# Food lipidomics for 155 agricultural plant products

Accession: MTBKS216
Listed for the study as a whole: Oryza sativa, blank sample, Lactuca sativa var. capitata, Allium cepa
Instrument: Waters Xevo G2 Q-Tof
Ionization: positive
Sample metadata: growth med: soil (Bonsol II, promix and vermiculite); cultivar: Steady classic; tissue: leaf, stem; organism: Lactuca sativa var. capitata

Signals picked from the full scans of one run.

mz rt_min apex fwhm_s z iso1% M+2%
659.4807 2.44 4.2e2 8 - - -
639.4462 2.47 1.1e3 5 - - -
1151.3312 2.49 1.1e3 4 - - -
332.2855 2.49 9.3e2 7 - - -
353.2642 2.49 8.0e2 5 - - -
586.4323 2.49 5.5e2 7 - - -
365.2516 2.49 3.2e2 7 - - -
696.4944 2.52 7.0e2 7 - - -
221.1545 2.52 3.9e2 8 - - -
235.1714 2.52 3.8e2 9 - - -
714.5092 2.53 5.0e2 17 - - -
371.1043 2.53 4.5e2 10 - - -
627.4516 2.53 4.1e2 5 - - -
1082.8908 2.53 3.5e2 8 - - -
733.4823 2.53 3.4e2 7 - - -
270.2734 2.55 1.4e3 7 - - -
167.1080 2.55 1.2e3 9 - - -
774.4914 2.55 7.5e2 5 - - -
547.3930 2.55 6.5e2 6 1 47 -
190.9552 2.55 6.3e2 15 - - -
271.2803 2.55 5.4e2 12 - - -
283.2056 2.55 3.0e2 6 - - -
617.4217 2.57 1.5e3 10 - - -
167.1021 2.57 1.0e3 8 - - -
712.5001 2.57 5.4e2 9 - - -
301.2166 2.57 3.3e2 12 - - -
830.5436 2.59 1.4e3 8 - - -
840.5411 2.59 1.3e3 10 1 29 -
799.4859 2.59 7.5e2 5 - - -
582.4094 2.59 4.8e2 12 - - -
568.4018 2.59 4.1e2 6 - - -
379.2747 2.59 3.7e2 8 - - -
1078.5696 2.60 6.9e2 5 - - -
788.5173 2.62 8.9e2 10 - - -
820.5459 2.62 5.9e2 11 - - -
271.2716 2.62 3.9e2 16 - - -
643.4758 2.62 3.5e2 15 - - -
660.4597 2.62 3.2e2 17 - - -
190.9611 2.65 5.2e2 14 - - -
872.5222 2.65 3.6e2 7 - - -
